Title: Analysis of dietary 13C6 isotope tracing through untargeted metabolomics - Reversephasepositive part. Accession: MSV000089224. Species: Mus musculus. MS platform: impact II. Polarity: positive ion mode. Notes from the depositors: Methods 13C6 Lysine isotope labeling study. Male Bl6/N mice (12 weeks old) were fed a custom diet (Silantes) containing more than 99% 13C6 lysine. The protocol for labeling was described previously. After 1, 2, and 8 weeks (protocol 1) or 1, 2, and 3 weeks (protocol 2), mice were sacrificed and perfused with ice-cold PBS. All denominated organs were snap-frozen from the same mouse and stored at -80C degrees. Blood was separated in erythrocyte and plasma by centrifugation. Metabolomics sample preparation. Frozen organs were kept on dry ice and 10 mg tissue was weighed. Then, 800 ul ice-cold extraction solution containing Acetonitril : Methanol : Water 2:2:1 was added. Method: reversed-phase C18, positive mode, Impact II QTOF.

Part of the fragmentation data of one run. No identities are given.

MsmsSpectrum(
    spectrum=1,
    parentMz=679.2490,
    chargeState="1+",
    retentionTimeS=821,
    mz=[367.1461, 366.1423, 365.1387, 338.1111, 337.1086],
    intensity=[3, 20, 100, 9, 53]
)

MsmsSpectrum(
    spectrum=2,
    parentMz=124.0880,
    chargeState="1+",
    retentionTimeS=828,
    mz=[122.1024, 83.0658, 80.0527, 62.9347, 61.0439, 43.0413, 42.0381],
    intensity=[19, 22, 5, 6, 25, 7, 100]
)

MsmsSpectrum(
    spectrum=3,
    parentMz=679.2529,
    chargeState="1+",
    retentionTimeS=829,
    mz=[366.1414, 365.1391, 338.1121, 337.1079],
    intensity=[16, 100, 8, 47]
)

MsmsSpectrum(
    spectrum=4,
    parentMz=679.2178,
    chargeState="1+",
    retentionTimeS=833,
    mz=[367.1446, 366.1414, 365.1385, 339.1140, 338.1118, 337.1081, 243.1030],
    intensity=[3, 19, 100, 2, 10, 58, 2]
)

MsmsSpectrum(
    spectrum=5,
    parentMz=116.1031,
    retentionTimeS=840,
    mz=[113.1130, 72.0855, 60.0491, 57.0742, 43.0221],
    intensity=[3, 4, 100, 26, 10]
)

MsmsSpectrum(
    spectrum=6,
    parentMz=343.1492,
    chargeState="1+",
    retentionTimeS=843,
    mz=[341.2713, 164.0812, 163.0800, 106.0422, 105.0387, 77.0436, 72.0498],
    intensity=[6, 8, 100, 10, 71, 14, 5]
)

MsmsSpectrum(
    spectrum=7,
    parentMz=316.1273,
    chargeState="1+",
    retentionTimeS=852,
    mz=[187.0149, 150.0690, 150.0462, 149.0644, 105.0373, 87.0496, 77.0435, 72.0496],
    intensity=[8, 7, 4, 100, 53, 6, 13, 7]
)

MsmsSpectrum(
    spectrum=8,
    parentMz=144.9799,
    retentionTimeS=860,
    mz=[133.9648, 131.9660, 123.9692, 121.9713, 105.9580, 103.9603, 101.1117, 89.0833, 88.0804, 64.9317, 62.9334],
    intensity=[11, 48, 12, 39, 8, 27, 5, 4, 68, 43, 100]
)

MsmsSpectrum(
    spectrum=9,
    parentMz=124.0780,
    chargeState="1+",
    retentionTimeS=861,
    mz=[122.1017, 83.0663, 80.0547, 61.0443, 42.0382],
    intensity=[17, 12, 6, 22, 100]
)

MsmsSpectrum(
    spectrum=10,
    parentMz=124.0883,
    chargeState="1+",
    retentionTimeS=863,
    mz=[124.0918, 122.1013, 107.0645, 106.0699, 83.0654, 80.0538, 66.0397, 62.9330, 61.0443, 43.0414, 42.0380],
    intensity=[100, 9, 4, 3, 17, 4, 4, 8, 11, 5, 56]
)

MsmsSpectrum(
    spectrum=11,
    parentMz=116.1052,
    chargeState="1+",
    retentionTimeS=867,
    mz=[74.1003, 60.0489, 57.0745, 43.0220],
    intensity=[4, 100, 12, 14]
)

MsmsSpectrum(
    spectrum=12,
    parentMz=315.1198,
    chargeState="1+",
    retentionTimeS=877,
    mz=[150.0676, 149.0646, 106.0421, 105.0378, 91.0596, 77.0430],
    intensity=[10, 100, 3, 40, 6, 13]
)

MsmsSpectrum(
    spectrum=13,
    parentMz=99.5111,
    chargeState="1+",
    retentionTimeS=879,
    mz=[98.0069, 97.0142, 89.0065, 88.0087, 85.9447, 84.9985, 84.0011, 83.9414, 80.9996, 80.0014, 79.0038, 76.9383, 74.9424, 70.0164, 61.9325, 59.9349, 59.0658, 58.0331, 57.9391, 56.9688, 55.0456, 44.0175],
    intensity=[9, 24, 29, 100, 5, 5, 21, 7, 9, 25, 57, 13, 27, 4, 5, 28, 4, 8, 80, 6, 5, 6]
)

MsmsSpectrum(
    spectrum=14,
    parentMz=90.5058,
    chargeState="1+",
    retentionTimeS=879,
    mz=[88.0093, 86.9463, 84.9516, 84.0021, 83.9434, 80.0014, 79.0040, 76.9382, 74.9428, 61.9322, 59.9346, 57.9392],
    intensity=[26, 4, 3, 3, 3, 7, 11, 2, 5, 5, 27, 100]
)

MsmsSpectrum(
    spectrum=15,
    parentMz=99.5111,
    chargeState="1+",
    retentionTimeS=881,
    mz=[98.0073, 97.9591, 97.0142, 93.0073, 89.0068, 88.0283, 88.0089, 84.9996, 84.9494, 84.0011, 80.0016, 79.0222, 79.0036, 76.9376, 74.9417, 73.9581, 70.0172, 61.0114, 59.9348, 57.9390, 56.9693, 42.0376],
    intensity=[25, 9, 44, 13, 54, 18, 100, 14, 7, 35, 25, 30, 70, 8, 21, 8, 30, 19, 29, 90, 36, 14]
)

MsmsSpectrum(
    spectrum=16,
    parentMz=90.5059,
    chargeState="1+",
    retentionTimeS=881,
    mz=[88.0091, 86.9455, 84.9991, 84.9503, 84.0025, 83.9424, 81.9432, 80.9449, 80.0012, 79.0037, 75.0025, 74.9418, 71.9455, 71.0336, 70.9947, 65.9968, 61.9321, 60.9347, 59.9347, 57.9392, 55.9390, 54.9419],
    intensity=[25, 2, 3, 3, 3, 5, 3, 3, 6, 11, 5, 4, 2, 2, 2, 4, 7, 3, 33, 100, 3, 3]
)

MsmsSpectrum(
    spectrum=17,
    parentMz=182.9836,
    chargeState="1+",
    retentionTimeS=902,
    mz=[159.9748, 141.9634, 118.9480, 115.9846, 113.9687, 100.9371, 98.9748, 97.9737, 95.9786, 72.9419, 56.9466, 55.9387, 54.9515],
    intensity=[3, 18, 2, 2, 13, 3, 3, 100, 5, 7, 46, 11, 2]
)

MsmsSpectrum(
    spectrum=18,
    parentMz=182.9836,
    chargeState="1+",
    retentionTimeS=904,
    mz=[159.9741, 141.9635, 128.9430, 115.9841, 113.9688, 100.9373, 98.9748, 97.9737, 95.9788, 72.9418, 56.9467, 55.9389],
    intensity=[3, 18, 2, 2, 14, 3, 3, 100, 6, 7, 42, 10]
)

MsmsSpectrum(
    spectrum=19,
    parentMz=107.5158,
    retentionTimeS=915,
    mz=[99.9528, 97.0045, 96.0143, 95.9584, 88.0096, 87.0088, 86.0111, 83.0014, 82.0032, 81.9422, 79.9467, 78.0035, 77.0060, 72.9418, 70.9472, 68.9981, 55.9388],
    intensity=[11, 6, 18, 2, 3, 100, 8, 32, 2, 25, 3, 70, 6, 28, 2, 13, 37]
)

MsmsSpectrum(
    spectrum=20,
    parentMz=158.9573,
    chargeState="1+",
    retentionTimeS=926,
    mz=[135.9486, 128.9554, 124.9720, 117.9403, 116.9811, 116.9318, 114.9761, 113.9682, 106.9969, 100.9481, 96.9661, 90.9525, 89.9446, 72.9915, 72.9418, 71.9339, 70.9467, 63.0072, 60.9903, 56.9468, 55.9388, 53.9435],
    intensity=[6, 16, 5, 21, 7, 5, 9, 7, 4, 6, 10, 8, 15, 5, 100, 18, 5, 3, 4, 7, 56, 5]
)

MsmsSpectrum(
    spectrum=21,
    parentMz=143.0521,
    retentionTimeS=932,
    mz=[128.9444, 118.9465, 113.9695, 100.9368, 98.9675, 97.9737, 83.0260, 72.9422, 57.9392, 56.9468, 55.9503, 55.9389, 54.9510],
    intensity=[15, 8, 9, 16, 6, 49, 11, 21, 6, 100, 6, 37, 8]
)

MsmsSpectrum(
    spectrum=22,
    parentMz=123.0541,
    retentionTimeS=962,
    mz=[97.0008, 84.9644, 80.0546, 78.9896, 61.0440, 60.9778, 55.9390, 44.0173],
    intensity=[10, 5, 10, 11, 100, 5, 12, 17]
)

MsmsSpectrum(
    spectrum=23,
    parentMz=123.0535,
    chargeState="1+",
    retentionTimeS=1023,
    mz=[97.0000, 84.9619, 80.0543, 78.9879, 61.0444, 44.0164],
    intensity=[10, 8, 6, 14, 100, 9]
)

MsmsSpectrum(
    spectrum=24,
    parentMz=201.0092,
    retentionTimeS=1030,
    mz=[158.9662, 146.9656, 145.9465, 141.9648, 137.9686, 135.9507, 128.9547, 124.9725, 117.9398, 116.9800, 115.9453, 114.9774, 100.9474, 97.9712, 96.9654, 90.9523, 89.9449, 73.9493, 72.9419, 71.9340, 56.9468, 55.9385],
    intensity=[24, 6, 7, 14, 9, 16, 34, 40, 67, 12, 7, 35, 10, 8, 37, 7, 12, 6, 100, 17, 19, 43]
)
